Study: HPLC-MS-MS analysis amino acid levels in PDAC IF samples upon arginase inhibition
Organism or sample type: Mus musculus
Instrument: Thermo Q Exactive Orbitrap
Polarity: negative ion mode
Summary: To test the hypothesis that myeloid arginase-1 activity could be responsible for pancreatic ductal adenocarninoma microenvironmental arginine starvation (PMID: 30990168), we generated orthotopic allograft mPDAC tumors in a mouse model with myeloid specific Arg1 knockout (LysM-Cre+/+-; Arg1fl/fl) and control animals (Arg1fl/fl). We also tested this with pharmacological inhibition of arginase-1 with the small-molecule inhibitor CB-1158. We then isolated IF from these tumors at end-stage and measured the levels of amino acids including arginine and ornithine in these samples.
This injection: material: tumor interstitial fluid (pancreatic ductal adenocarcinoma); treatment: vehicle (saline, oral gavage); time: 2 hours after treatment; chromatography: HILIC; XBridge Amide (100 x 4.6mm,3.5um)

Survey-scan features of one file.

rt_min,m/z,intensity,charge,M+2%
4.02,119.039,2.5e4,-,-
4.04,155.874,1.9e5,-,-
4.04,157.872,9.4e4,-,-
4.04,277.139,8.2e4,-,-
4.04,133.992,7.2e4,-,-
4.04,321.169,6.5e4,-,-
4.04,181.992,5.2e4,-,-
4.04,225.008,5.2e4,-,-
4.04,141.012,4.8e4,-,-
4.04,331.096,4.5e4,-,-
4.04,141.997,4.0e4,-,-
4.04,250.982,3.5e4,-,-
4.07,162.056,2.1e5,-,-
4.07,208.935,1.7e5,-,-
4.07,122.072,2.6e4,-,-
4.09,149.001,4.9e5,-,-
4.09,157.087,2.0e5,-,-
4.09,300.922,1.7e5,-,-
4.09,179.012,1.7e5,-,-
4.09,224.804,1.4e5,-,-
4.09,429.302,9.9e4,-,-
4.09,147.118,9.7e4,-,-
4.09,226.801,8.6e4,-,-
4.09,450.359,6.6e4,-,-
4.09,169.834,4.8e4,-,-
4.09,161.097,4.8e4,-,-
4.12,313.239,5.5e5,1,-
4.12,123.902,4.5e5,-,-
4.12,135.895,3.4e5,-,-
4.12,155.108,3.1e5,-,-
4.12,167.108,2.1e5,-,-
4.12,497.168,1.7e5,-,-
4.12,349.216,1.6e5,-,-
4.12,227.166,1.3e5,-,-
4.12,132.900,1.2e5,-,-
4.12,236.078,1.2e5,-,-
4.12,255.088,1.1e5,-,-
4.12,173.009,1.1e5,-,-
4.12,225.017,1.1e5,-,-
4.12,422.328,9.5e4,-,-
4.12,222.017,8.9e4,-,-
4.12,288.182,8.5e4,-,-
4.12,167.020,5.9e4,-,-
4.12,263.165,5.7e4,-,-
4.12,489.322,4.8e4,-,-
4.12,407.245,4.8e4,-,-
4.12,273.182,4.5e4,-,-
4.12,153.056,4.0e4,-,-
4.12,201.077,3.6e4,-,-
4.12,165.067,2.4e4,-,-
4.14,265.075,6.7e5,-,-
4.14,483.177,3.2e5,1,-
4.14,199.007,2.5e5,-,-
4.14,241.072,1.9e5,-,-
4.14,467.203,1.7e5,-,-
4.14,125.900,1.5e5,-,-
4.14,297.147,1.4e5,-,-
4.14,315.254,1.3e5,-,-
4.14,481.188,1.1e5,-,-
4.14,112.923,8.8e4,-,-
4.14,379.249,8.4e4,-,-
4.14,315.197,7.3e4,-,-
4.14,96.302,6.4e4,-,-
4.14,235.134,6.4e4,-,-
4.14,179.072,5.7e4,-,-
4.14,251.129,5.5e4,-,-
4.14,311.127,5.0e4,-,-
4.14,201.150,5.0e4,-,-
4.14,369.184,4.9e4,-,-
4.14,264.137,4.6e4,-,-
4.14,60.020,4.3e4,-,-
4.14,287.223,4.0e4,-,-
4.14,255.160,3.7e4,-,-
4.14,263.114,3.5e4,-,-
4.14,96.970,3.2e4,-,-
4.14,273.134,3.2e4,-,-
4.14,111.045,3.1e4,-,-
4.16,297.135,5.4e5,1,-
4.16,185.118,5.0e5,1,-
4.16,357.156,4.4e5,1,-
4.16,253.145,3.3e5,-,-
4.16,143.108,2.9e5,-,-
4.16,211.134,2.7e5,-,-
4.16,389.192,2.7e5,1,-
4.16,171.012,2.6e5,-,-
4.16,333.208,2.2e5,1,-
4.16,221.082,1.5e5,-,-
4.16,353.234,1.5e5,-,-
4.16,383.245,1.4e5,-,-
4.16,436.284,1.4e5,-,-
4.16,199.134,1.1e5,-,-
4.16,159.066,1.0e5,-,-
4.16,480.310,9.5e4,-,-
4.16,192.083,7.8e4,-,-
4.16,283.191,7.4e4,-,-
4.16,452.279,7.0e4,-,-
4.16,414.214,6.9e4,-,-
4.16,183.103,6.7e4,-,-
4.16,285.207,6.5e4,-,-
4.16,177.092,6.5e4,-,-
4.16,389.210,6.4e4,-,-
4.16,464.315,6.3e4,-,-
4.16,359.190,6.1e4,-,-
4.16,496.274,6.0e4,-,-
4.16,498.290,6.0e4,-,-
4.16,157.051,6.0e4,-,-
4.16,173.118,5.9e4,-,-
4.16,281.176,5.8e4,-,-
4.16,233.119,5.7e4,-,-
4.16,371.157,5.1e4,-,-
4.16,121.102,4.8e4,-,-
4.16,227.129,4.3e4,-,-
4.16,377.234,4.0e4,-,-
4.16,163.040,3.7e4,-,-
4.16,457.333,3.7e4,-,-
4.16,270.778,3.3e4,-,-
4.16,228.161,3.2e4,-,-
4.16,229.145,3.2e4,-,-
4.16,299.187,3.0e4,-,-
4.16,192.067,2.7e4,-,-
4.19,188.952,9.0e4,-,-
4.19,163.077,7.2e4,-,-
4.23,234.976,2.0e5,-,-
4.23,175.001,1.5e5,-,-
4.23,241.031,1.0e5,-,-
4.23,220.996,7.2e4,-,-
4.23,141.011,7.0e4,-,-
4.23,132.954,6.7e4,-,-
4.23,236.971,6.7e4,-,-
4.23,336.971,4.3e4,-,-
4.23,198.041,4.2e4,-,-
4.23,352.945,3.9e4,-,-
4.23,202.988,3.9e4,-,-
4.23,176.981,3.3e4,-,-
4.23,168.914,3.2e4,-,-
4.23,159.992,2.8e4,-,-
4.23,120.020,2.8e4,-,-
4.23,180.088,2.7e4,-,-
4.23,140.972,2.6e4,-,-
4.23,174.993,2.6e4,-,-
4.23,122.072,2.4e4,-,-
4.23,166.051,2.0e4,-,-
4.23,113.061,2.0e4,-,-
4.23,149.025,1.9e4,-,-
4.26,173.004,4.3e5,-,-
4.26,208.935,4.1e5,-,-
4.26,192.959,2.0e5,-,-
4.26,314.980,1.7e5,-,-
4.26,210.932,1.7e5,-,-
4.26,130.957,1.6e5,-,-
4.26,250.982,1.5e5,-,-
4.26,172.958,1.4e5,-,-
4.26,226.997,1.1e5,-,-
4.26,235.974,1.0e5,-,-
4.26,124.992,8.2e4,-,-
4.26,142.975,7.5e4,-,-
4.26,194.956,6.1e4,-,-
4.26,309.075,5.3e4,-,-
4.26,138.988,5.1e4,-,-
4.26,196.994,5.0e4,-,-
4.26,156.984,4.9e4,-,-
4.26,191.020,4.9e4,-,-
4.26,252.979,4.8e4,-,-
4.26,141.022,4.2e4,-,-
4.26,374.993,3.8e4,-,-
4.26,243.028,3.7e4,-,-
4.26,237.994,3.6e4,-,-
4.26,209.934,3.6e4,-,-
4.26,184.010,3.3e4,-,-
4.26,228.994,3.2e4,-,-
4.26,120.017,3.1e4,-,-
4.26,121.014,3.1e4,-,-
4.26,148.062,2.8e4,-,-
4.26,239.997,2.7e4,-,-
4.26,412.958,2.5e4,-,-
4.26,66.011,2.1e4,-,-
4.26,154.037,1.9e4,-,-
4.26,150.056,1.7e4,-,-
4.28,84.952,4.7e5,-,-
4.28,306.924,3.0e5,-,-
4.28,130.944,2.1e5,-,-
4.28,299.007,1.2e5,-,-
4.28,238.994,8.7e4,-,-
4.28,156.998,8.3e4,-,-
4.28,100.934,7.2e4,-,-
4.28,262.973,6.4e4,-,-
4.28,241.012,5.6e4,-,-
4.28,115.921,5.4e4,-,-
4.28,286.912,5.2e4,-,-
4.28,152.986,4.4e4,-,-
4.28,231.992,4.2e4,-,-
4.28,203.997,4.0e4,-,-
4.28,138.056,3.6e4,-,-
4.28,232.925,3.4e4,-,-
4.28,141.025,3.2e4,-,-
4.28,283.029,3.1e4,-,-
4.28,125.025,3.0e4,-,-
4.28,124.999,2.5e4,-,-
4.28,141.193,2.4e4,-,-
4.28,141.062,2.4e4,-,-
